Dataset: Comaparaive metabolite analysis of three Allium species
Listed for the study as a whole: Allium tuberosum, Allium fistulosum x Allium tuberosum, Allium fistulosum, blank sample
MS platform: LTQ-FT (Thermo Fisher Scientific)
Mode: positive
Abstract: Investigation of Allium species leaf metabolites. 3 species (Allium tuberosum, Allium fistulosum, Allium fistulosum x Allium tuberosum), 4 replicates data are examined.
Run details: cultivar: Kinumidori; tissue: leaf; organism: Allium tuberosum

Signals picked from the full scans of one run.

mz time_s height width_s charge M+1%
795.588 3211 6.9e4 31 - -
669.177 3211 2.5e4 40 - -
1227.716 3211 2.3e4 8 - -
382.031 3211 2.3e4 27 - -
519.133 3211 2.2e4 19 - -
1087.336 3212 2.1e4 21 - -
649.415 3216 3.5e4 20 1 49
615.397 3217 3.4e4 18 1 30
661.415 3217 3.3e4 15 - -
565.407 3219 8.9e4 16 1 50
435.291 3219 6.1e4 16 1 39
583.407 3219 3.7e4 15 - -
599.351 3219 3.1e4 15 - -
599.456 3219 2.6e4 17 - -
642.202 3219 2.2e4 86 - -
599.466 3219 2.1e4 15 - -
602.432 3220 1.2e5 16 1 21
583.428 3220 2.7e4 16 - -
599.444 3224 6.8e4 16 1 25
599.362 3224 3.4e4 18 - -
235.183 3225 8.0e4 8 - -
617.409 3229 4.1e4 10 1 45
770.585 3229 2.8e4 20 - -
639.405 3234 1.1e5 37 1 51
236.184 3234 1.1e5 15 - -
617.411 3234 3.4e4 12 - -
1272.746 3234 2.6e4 19 - -
1256.836 3234 2.0e4 9 - -
1225.710 3236 1.1e5 29 1 84
655.381 3236 4.9e4 41 1 43
1124.726 3237 2.6e4 24 - -
1000.298 3237 2.4e4 49 - -
676.318 3241 4.0e4 12 1 47
806.466 3241 2.3e4 56 - -
982.658 3241 2.0e4 15 - -
379.040 3242 1.1e5 22 - -
380.029 3242 2.8e4 79 - -
742.201 3242 2.7e4 71 - -
629.183 3242 2.0e4 19 - -
818.990 3242 1.9e4 32 - -
1089.336 3244 2.2e4 17 - -
725.144 3244 1.9e4 72 - -
888.401 3244 1.8e4 56 - -
282.280 3246 5.3e4 5 - -
939.296 3246 4.2e4 71 - -
651.125 3246 2.9e4 74 - -
1162.354 3246 2.6e4 71 - -
850.260 3247 8.0e4 78 - -
947.208 3247 5.0e4 71 1 61
1012.316 3247 4.5e4 72 1 71
308.001 3247 4.2e4 13 - -
1093.249 3247 3.7e4 67 - -
642.202 3247 3.1e4 36 1 39
645.210 3247 2.5e4 69 - -
632.192 3247 2.0e4 71 - -
739.358 3247 2.0e4 64 - -
779.235 3247 1.9e4 79 - -
1123.650 3249 9.3e4 73 - -
871.189 3249 8.5e4 67 1 73
813.378 3249 7.3e4 67 - -
723.148 3249 5.5e4 67 - -
924.280 3249 5.3e4 78 - -
1167.269 3249 4.5e4 67 - -
866.270 3249 4.2e4 74 - -
540.950 3249 3.4e4 29 - -
929.234 3249 1.9e4 27 - -
282.280 3251 1.3e5 10 1 17
379.040 3251 1.2e5 32 1 9
376.035 3251 8.9e4 78 - -
945.210 3251 7.5e4 67 - -
1019.228 3251 5.5e4 67 1 72
938.295 3251 5.4e4 74 - -
594.160 3251 3.1e4 67 - -
1126.699 3251 3.0e4 73 - -
1095.248 3251 3.0e4 41 1 71
887.399 3251 2.7e4 66 - -
1169.269 3252 4.8e4 66 1 68
815.374 3252 2.0e4 30 - -
926.277 3254 2.9e4 69 - -
1094.249 3256 4.3e4 34 - -
1086.335 3256 3.4e4 76 - -
650.127 3256 3.4e4 72 - -
1153.295 3256 1.8e4 8 - -
946.210 3259 5.8e4 67 - -
628.219 3259 2.5e4 74 - -
1123.757 3259 2.2e4 74 - -
941.294 3259 2.1e4 53 - -
235.183 3261 1.0e5 7 - -
1072.319 3261 2.2e4 72 1 95
867.271 3261 1.8e4 69 - -
1014.314 3263 2.6e4 69 - -
1146.341 3263 2.5e4 58 - -
1142.673 3263 2.1e4 49 - -
1088.335 3264 2.6e4 10 - -
615.396 3264 2.3e4 20 - -
629.185 3264 2.3e4 20 - -
719.231 3264 2.2e4 69 - -
601.408 3269 2.4e4 19 - -
702.233 3269 1.9e4 59 - -
601.428 3271 1.0e5 14 1 43
600.426 3271 6.4e4 41 - -
565.407 3271 4.7e4 14 1 34
644.210 3273 6.9e4 74 - -
1111.139 3273 2.5e4 41 2 98
642.202 3275 4.0e4 45 - -
1209.713 3275 3.3e4 25 1 95
613.169 3276 4.9e4 117 - -
792.448 3276 2.2e4 90 - -
743.197 3278 1.8e4 74 - -
628.209 3280 5.1e4 33 - -
808.565 3280 2.8e4 19 1 43
308.002 3283 4.6e4 32 - -
773.526 3283 2.4e4 23 - -
371.103 3283 2.1e4 44 - -
607.295 3285 8.0e4 23 1 44
757.563 3285 3.3e4 28 - -
611.159 3285 2.7e4 83 - -
999.300 3285 2.5e4 78 - -
1125.696 3287 1.1e5 81 - -
1124.652 3287 6.4e4 73 1 37
865.275 3287 6.1e4 72 - -
851.260 3287 5.0e4 81 - -
470.359 3287 1.9e4 74 - -
1215.579 3289 3.0e4 18 1 85
645.209 3290 2.7e4 16 - -
235.186 3290 2.0e4 25 - -
766.552 3290 2.0e4 11 - -
1001.296 3290 1.8e4 15 - -
852.256 3292 3.3e4 72 - -
705.215 3292 3.0e4 72 - -
790.253 3294 9.6e4 74 1 56
782.576 3294 2.6e4 64 1 64
756.560 3296 8.9e4 59 - -
649.129 3296 8.8e4 72 - -
864.275 3296 8.7e4 72 - -
798.169 3296 4.4e4 67 - -
925.280 3296 3.7e4 102 - -
595.158 3296 2.1e4 71 - -
793.251 3296 1.9e4 74 - -
780.559 3298 7.8e4 71 - -
628.186 3298 7.1e4 78 - -
777.240 3298 6.8e4 81 - -
718.231 3298 4.5e4 74 - -
1139.625 3298 3.5e4 40 - -
998.299 3298 3.1e4 40 - -
855.212 3298 2.5e4 18 - -
630.184 3298 2.4e4 76 - -
776.221 3300 1.9e4 40 - -
378.025 3303 2.7e4 15 - -
540.940 3305 9.0e4 9 - -
545.946 3305 2.3e4 10 - -
235.182 3306 1.0e5 15 - -
1081.225 3306 3.9e4 22 - -
541.276 3306 3.8e4 10 - -
380.029 3306 3.8e4 20 - -
553.931 3306 3.2e4 8 - -
811.379 3306 3.1e4 8 - -
551.855 3306 2.2e4 12 - -
311.001 3308 3.5e4 8 - -
376.028 3308 2.1e4 9 - -
1081.559 3308 2.0e4 26 - -
819.418 3311 3.7e4 15 - -
1080.223 3311 3.4e4 21 3 145
1116.061 3311 3.2e4 19 - -
1114.522 3311 1.8e4 10 - -
378.041 3312 3.8e4 9 - -
820.155 3312 3.1e4 13 2 55
1116.562 3312 2.2e4 10 - -
541.610 3312 1.8e4 13 - -
236.185 3314 1.0e5 9 - -
379.041 3314 6.2e4 6 1 20
311.001 3319 1.0e5 7 1 16
309.993 3321 3.6e4 19 1 24
811.343 3321 2.1e4 7 - -
829.375 3321 1.9e4 12 2 71
265.954 3322 1.0e5 9 - -
812.424 3322 7.8e4 17 - -
811.439 3322 5.5e4 32 - -
811.389 3322 5.5e4 17 - -
548.271 3322 3.6e4 9 - -
478.988 3322 3.2e4 29 - -
534.939 3322 3.1e4 13 - -
480.985 3322 3.0e4 47 - -
553.253 3322 2.5e4 20 - -
1185.654 3322 2.4e4 19 - -
579.271 3322 2.3e4 9 - -
415.700 3322 2.3e4 20 - -
810.474 3322 2.0e4 12 - -
830.897 3322 1.9e4 25 - -
267.952 3327 6.2e4 7 - -
236.184 3332 5.8e4 9 - -
265.955 3334 7.0e4 15 - -
236.184 3337 5.3e4 7 - -
267.951 3341 6.0e4 7 - -
236.185 3341 4.6e4 7 - -
307.994 3347 2.7e4 36 - -
376.040 3352 9.2e4 7 1 17
267.951 3356 7.4e4 32 - -
309.994 3356 6.4e4 16 - -
811.383 3356 5.8e4 37 - -
541.283 3356 5.1e4 16 - -
380.033 3356 4.9e4 34 - -
553.932 3356 2.9e4 12 - -
812.920 3356 2.3e4 12 - -
811.942 3356 2.0e4 31 - -
269.948 3356 1.9e4 35 - -
816.971 3357 2.0e4 10 - -
609.313 3360 2.3e4 9 - -
380.033 3369 3.4e4 12 - -
312.998 3381 2.7e4 13 - -
265.954 3385 1.1e5 29 1 9
376.039 3387 1.3e5 13 - -
570.327 3387 8.2e4 7 - -
810.956 3387 5.8e4 7 1 12
541.284 3387 4.6e4 6 - -
415.199 3387 3.6e4 7 - -
313.993 3387 3.2e4 9 - -
609.314 3387 2.9e4 18 - -
811.458 3387 2.7e4 7 - -
376.034 3387 1.9e4 6 - -
269.948 3387 1.9e4 10 - -
378.037 3388 8.8e4 12 - -
812.922 3388 2.4e4 7 - -
816.972 3388 2.2e4 31 - -
610.295 3394 5.2e4 7 - -
236.184 3394 4.1e4 9 - -
307.994 3394 2.4e4 12 - -
265.954 3398 8.8e4 10 - -
236.184 3398 5.9e4 7 - -
376.039 3400 1.1e5 9 - -
810.453 3400 6.9e4 10 - -
267.952 3401 5.3e4 7 - -
235.182 3413 3.5e4 16 - -
